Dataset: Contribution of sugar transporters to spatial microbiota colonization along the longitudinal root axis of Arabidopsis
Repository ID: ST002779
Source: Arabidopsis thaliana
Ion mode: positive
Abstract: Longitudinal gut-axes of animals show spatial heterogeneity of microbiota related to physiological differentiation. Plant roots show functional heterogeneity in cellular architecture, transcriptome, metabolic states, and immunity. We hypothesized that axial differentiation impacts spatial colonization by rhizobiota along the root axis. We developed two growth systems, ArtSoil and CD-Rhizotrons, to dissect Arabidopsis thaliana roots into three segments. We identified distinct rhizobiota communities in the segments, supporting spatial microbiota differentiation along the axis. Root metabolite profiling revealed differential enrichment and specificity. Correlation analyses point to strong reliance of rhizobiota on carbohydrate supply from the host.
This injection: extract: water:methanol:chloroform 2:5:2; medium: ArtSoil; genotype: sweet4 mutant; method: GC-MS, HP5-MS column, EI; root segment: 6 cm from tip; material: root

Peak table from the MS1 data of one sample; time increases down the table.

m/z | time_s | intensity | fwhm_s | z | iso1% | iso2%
247.0 | 370 | 6.4e3 | 1 | - | - | -
193.0 | 370 | 6.3e3 | 1 | - | - | -
263.0 | 370 | 4.4e3 | 1 | 1 | 28 | -
176.9 | 370 | 3.8e3 | 2 | 1 | 20 | -
205.0 | 370 | 2.1e3 | 1 | - | - | -
202.9 | 370 | 2.1e3 | 1 | - | - | -
211.0 | 370 | 1.9e3 | 2 | - | - | -
162.9 | 370 | 1.7e3 | 1 | - | - | -
141.0 | 370 | 1.6e3 | 2 | - | - | -
193.9 | 370 | 1.6e3 | 1 | - | - | -
299.1 | 370 | 1.6e3 | 1 | - | - | -
279.0 | 371 | 1.2e4 | 1 | 1 | 30 | 21
265.0 | 371 | 3.8e3 | 1 | 1 | 28 | 20
140.0 | 371 | 2.8e3 | 2 | - | - | -
248.9 | 371 | 2.1e3 | 1 | - | - | -
247.9 | 371 | 2.0e3 | 1 | - | - | -
104.0 | 371 | 3.1e3 | 2 | - | - | -
145.0 | 371 | 3.1e3 | 2 | - | - | -
186.0 | 371 | 2.6e3 | 2 | - | - | -
256.0 | 371 | 2.0e3 | 1 | 1 | 25 | -
187.1 | 371 | 5.0e3 | 2 | 1 | 15 | -
99.1 | 373 | 4.2e3 | 2 | - | - | -
112.1 | 373 | 3.9e3 | 2 | - | - | -
84.1 | 373 | 7.4e3 | 2 | - | - | -
113.1 | 373 | 6.5e3 | 2 | - | - | -
170.1 | 373 | 1.4e3 | 2 | - | - | -
101.0 | 373 | 8.8e3 | 2 | - | - | -
102.0 | 373 | 7.3e3 | 1 | - | - | -
129.0 | 373 | 6.3e3 | 2 | - | - | -
115.0 | 373 | 5.5e3 | 2 | - | - | -
87.0 | 373 | 5.0e3 | 2 | - | - | -
203.0 | 373 | 4.6e3 | 1 | - | - | -
61.0 | 373 | 4.5e3 | 2 | - | - | -
88.9 | 373 | 4.0e3 | 2 | - | - | -
175.0 | 373 | 3.6e3 | 1 | - | - | -
66.9 | 374 | 4.7e3 | 2 | - | - | -
105.0 | 374 | 3.7e3 | 2 | - | - | -
151.0 | 374 | 1.9e3 | 2 | 1 | 18 | -
216.9 | 374 | 1.5e3 | 1 | - | - | -
285.0 | 377 | 4.3e3 | 1 | 1 | 19 | 12
174.1 | 377 | 8.9e3 | 1 | 1 | 17 | 9
221.1 | 378 | 4.5e3 | 2 | - | - | -
197.0 | 378 | 3.0e3 | 1 | - | - | -
251.0 | 378 | 2.5e3 | 2 | 1 | 16 | -
129.0 | 379 | 3.2e3 | 2 | - | - | -
117.0 | 379 | 1.2e4 | 2 | - | - | -
83.1 | 379 | 1.8e3 | 2 | - | - | -
132.0 | 379 | 6.7e3 | 2 | - | - | -
145.0 | 379 | 1.8e3 | 2 | - | - | -
116.0 | 379 | 1.8e3 | 2 | - | - | -
105.0 | 381 | 5.2e3 | 2 | - | - | -
120.0 | 381 | 1.9e3 | 2 | - | - | -
177.0 | 383 | 9.5e3 | 1 | 1 | 17 | 13
205.0 | 383 | 7.7e3 | 1 | 1 | 24 | -
161.0 | 383 | 3.9e3 | 1 | 1 | 21 | -
207.0 | 383 | 9.5e3 | 2 | 1 | 22 | 20
281.1 | 383 | 4.0e3 | 1 | 1 | 28 | 13
193.0 | 383 | 2.7e3 | 1 | - | - | -
237.0 | 383 | 2.5e3 | 2 | - | - | -
173.1 | 387 | 4.2e3 | 1 | 1 | 17 | -
129.0 | 388 | 3.2e3 | 3 | - | - | -
159.0 | 388 | 1.6e3 | 1 | - | - | -
201.1 | 388 | 1.1e4 | 1 | 1 | 18 | 5
117.0 | 388 | 6.5e3 | 2 | - | - | -
145.0 | 388 | 6.4e3 | 1 | - | - | -
160.0 | 388 | 5.6e3 | 2 | 1 | 16 | 8
98.1 | 388 | 4.2e3 | 2 | - | - | -
83.1 | 388 | 4.2e3 | 1 | - | - | -
144.0 | 388 | 3.0e3 | 2 | - | - | -
109.0 | 388 | 2.0e3 | 4 | - | - | -
146.1 | 391 | 6.5e3 | 2 | - | - | -
154.0 | 391 | 3.8e3 | 1 | - | - | -
156.0 | 391 | 3.2e3 | 2 | - | - | -
174.1 | 391 | 2.5e3 | 2 | - | - | -
128.0 | 391 | 2.2e3 | 3 | - | - | -
170.0 | 392 | 8.1e3 | 1 | 1 | 13 | 5
120.0 | 392 | 2.6e3 | 2 | - | - | -
217.0 | 392 | 5.9e3 | 1 | 1 | 23 | 11
102.0 | 392 | 2.0e3 | 3 | - | - | -
155.0 | 394 | 2.0e3 | 1 | - | - | -
173.0 | 394 | 1.7e3 | 2 | - | - | -
154.0 | 395 | 8.5e3 | 1 | - | - | -
156.1 | 396 | 1.6e3 | 2 | - | - | -
187.1 | 397 | 6.6e3 | 2 | 1 | 17 | -
145.1 | 398 | 1.2e4 | 1 | - | - | -
144.0 | 398 | 2.2e3 | 1 | - | - | -
117.0 | 398 | 1.3e4 | 2 | - | - | -
159.0 | 398 | 1.0e4 | 1 | - | - | -
129.0 | 398 | 7.8e3 | 1 | - | - | -
115.0 | 398 | 6.7e3 | 2 | - | - | -
143.0 | 398 | 5.7e3 | 2 | - | - | -
160.0 | 398 | 4.8e3 | 1 | - | - | -
111.1 | 398 | 4.6e3 | 2 | - | - | -
109.1 | 398 | 4.3e3 | 2 | - | - | -
173.0 | 398 | 3.6e3 | 1 | 1 | 19 | -
95.0 | 398 | 1.8e3 | 2 | - | - | -
84.1 | 398 | 1.2e4 | 2 | - | - | -
99.1 | 398 | 4.6e3 | 2 | - | - | -
112.1 | 398 | 4.2e3 | 2 | - | - | -
98.1 | 398 | 3.4e3 | 2 | - | - | -
